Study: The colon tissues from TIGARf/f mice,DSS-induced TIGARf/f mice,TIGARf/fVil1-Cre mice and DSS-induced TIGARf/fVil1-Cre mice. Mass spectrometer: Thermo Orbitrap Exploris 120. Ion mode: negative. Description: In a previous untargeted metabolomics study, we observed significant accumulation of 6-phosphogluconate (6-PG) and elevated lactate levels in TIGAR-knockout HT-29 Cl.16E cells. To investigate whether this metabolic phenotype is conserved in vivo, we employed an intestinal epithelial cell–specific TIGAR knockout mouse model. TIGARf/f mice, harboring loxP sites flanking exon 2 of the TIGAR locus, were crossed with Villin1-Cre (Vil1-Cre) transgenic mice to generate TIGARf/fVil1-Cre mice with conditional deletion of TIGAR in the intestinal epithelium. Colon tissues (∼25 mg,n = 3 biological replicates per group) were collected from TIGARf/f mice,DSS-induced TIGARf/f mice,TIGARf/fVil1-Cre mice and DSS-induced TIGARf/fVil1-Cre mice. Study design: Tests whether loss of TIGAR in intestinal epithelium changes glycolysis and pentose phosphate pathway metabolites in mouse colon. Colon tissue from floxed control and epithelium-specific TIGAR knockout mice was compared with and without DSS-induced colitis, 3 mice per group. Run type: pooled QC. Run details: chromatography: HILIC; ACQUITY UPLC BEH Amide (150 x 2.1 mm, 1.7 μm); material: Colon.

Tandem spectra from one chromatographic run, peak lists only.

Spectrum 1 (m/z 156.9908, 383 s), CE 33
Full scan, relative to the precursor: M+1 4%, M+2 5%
strong (>30%): 59.0139
medium (5-30%): 112.9226
weak (<5%): 156.9914

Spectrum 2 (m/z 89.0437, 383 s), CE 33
strong (>30%): 89.0436
weak (<5%): 59.0139 71.0139

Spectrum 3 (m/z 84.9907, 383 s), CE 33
strong (>30%): 84.9908
medium (5-30%): 57.9935

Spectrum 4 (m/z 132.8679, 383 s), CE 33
strong (>30%): 132.8680
medium (5-30%): 71.0140
weak (<5%): 59.0139

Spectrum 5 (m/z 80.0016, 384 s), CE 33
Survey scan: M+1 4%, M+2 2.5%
strong (>30%): 80.0015
weak (<5%): 76.3285 50.6008

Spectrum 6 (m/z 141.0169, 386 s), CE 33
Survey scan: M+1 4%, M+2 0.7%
strong (>30%): 59.0138
medium (5-30%): 141.0170

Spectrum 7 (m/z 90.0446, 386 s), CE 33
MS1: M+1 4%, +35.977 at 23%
strong (>30%): 90.0446
weak (<5%): 78.0949 53.0711

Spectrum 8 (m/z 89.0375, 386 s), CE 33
strong (>30%): 71.0139 59.0138 65.9305 66.0934

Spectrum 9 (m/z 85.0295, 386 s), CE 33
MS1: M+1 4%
strong (>30%): 58.0296

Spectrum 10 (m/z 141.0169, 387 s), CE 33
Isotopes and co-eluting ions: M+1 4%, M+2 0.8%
strong (>30%): 59.0138 60.0172

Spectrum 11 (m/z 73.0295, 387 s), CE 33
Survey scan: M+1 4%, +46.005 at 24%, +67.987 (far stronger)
strong (>30%): 73.0295
weak (<5%): 63.2911

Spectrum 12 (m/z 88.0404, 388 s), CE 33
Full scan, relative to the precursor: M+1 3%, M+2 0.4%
strong (>30%): 88.0404
weak (<5%): 88.0625

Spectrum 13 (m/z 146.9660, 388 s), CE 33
strong (>30%): 61.9883
medium (5-30%): 146.9659

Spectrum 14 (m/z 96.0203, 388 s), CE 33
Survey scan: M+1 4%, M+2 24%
strong (>30%): 96.0203
weak (<5%): 53.8969

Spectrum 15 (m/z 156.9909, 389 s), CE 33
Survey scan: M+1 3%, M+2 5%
strong (>30%): 59.0139
medium (5-30%): 112.9225
weak (<5%): 156.9916

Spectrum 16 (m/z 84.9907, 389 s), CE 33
strong (>30%): 84.9907
medium (5-30%): 57.9934

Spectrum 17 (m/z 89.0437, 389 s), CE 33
strong (>30%): 89.0434
medium (5-30%): 59.0137 87.0087

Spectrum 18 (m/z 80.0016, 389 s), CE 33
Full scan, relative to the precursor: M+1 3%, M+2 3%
strong (>30%): 80.0016
weak (<5%): 63.1676 51.3015

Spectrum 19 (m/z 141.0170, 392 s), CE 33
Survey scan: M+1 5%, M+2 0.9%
strong (>30%): 59.0139
medium (5-30%): 141.0171

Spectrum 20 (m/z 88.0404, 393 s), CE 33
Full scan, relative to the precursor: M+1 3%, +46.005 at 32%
strong (>30%): 88.0403
weak (<5%): 88.0041

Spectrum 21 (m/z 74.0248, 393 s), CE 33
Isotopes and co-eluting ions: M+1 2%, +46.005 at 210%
strong (>30%): 74.0247
medium (5-30%): 74.0037

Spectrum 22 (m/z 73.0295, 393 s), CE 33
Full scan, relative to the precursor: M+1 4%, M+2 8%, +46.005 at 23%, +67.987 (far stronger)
strong (>30%): 73.0295
weak (<5%): 51.5530

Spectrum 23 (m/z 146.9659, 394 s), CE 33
strong (>30%): 61.9883
medium (5-30%): 146.9658

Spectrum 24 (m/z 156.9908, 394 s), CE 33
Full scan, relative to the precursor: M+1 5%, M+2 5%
strong (>30%): 59.0138
medium (5-30%): 112.9227
weak (<5%): 156.9908

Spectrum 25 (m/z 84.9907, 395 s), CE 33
strong (>30%): 84.9908
medium (5-30%): 57.9935

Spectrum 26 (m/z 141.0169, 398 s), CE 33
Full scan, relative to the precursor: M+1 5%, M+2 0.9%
strong (>30%): 59.0139
medium (5-30%): 141.0171

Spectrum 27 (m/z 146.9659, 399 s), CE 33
strong (>30%): 61.9884
medium (5-30%): 146.9661

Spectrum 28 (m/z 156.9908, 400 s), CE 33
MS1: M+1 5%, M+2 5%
strong (>30%): 59.0139
medium (5-30%): 112.9224

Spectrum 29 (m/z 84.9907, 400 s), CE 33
strong (>30%): 84.9908
medium (5-30%): 57.9935

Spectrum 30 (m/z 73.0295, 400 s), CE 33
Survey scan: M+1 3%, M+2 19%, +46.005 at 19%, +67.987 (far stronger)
strong (>30%): 73.0295 72.9932
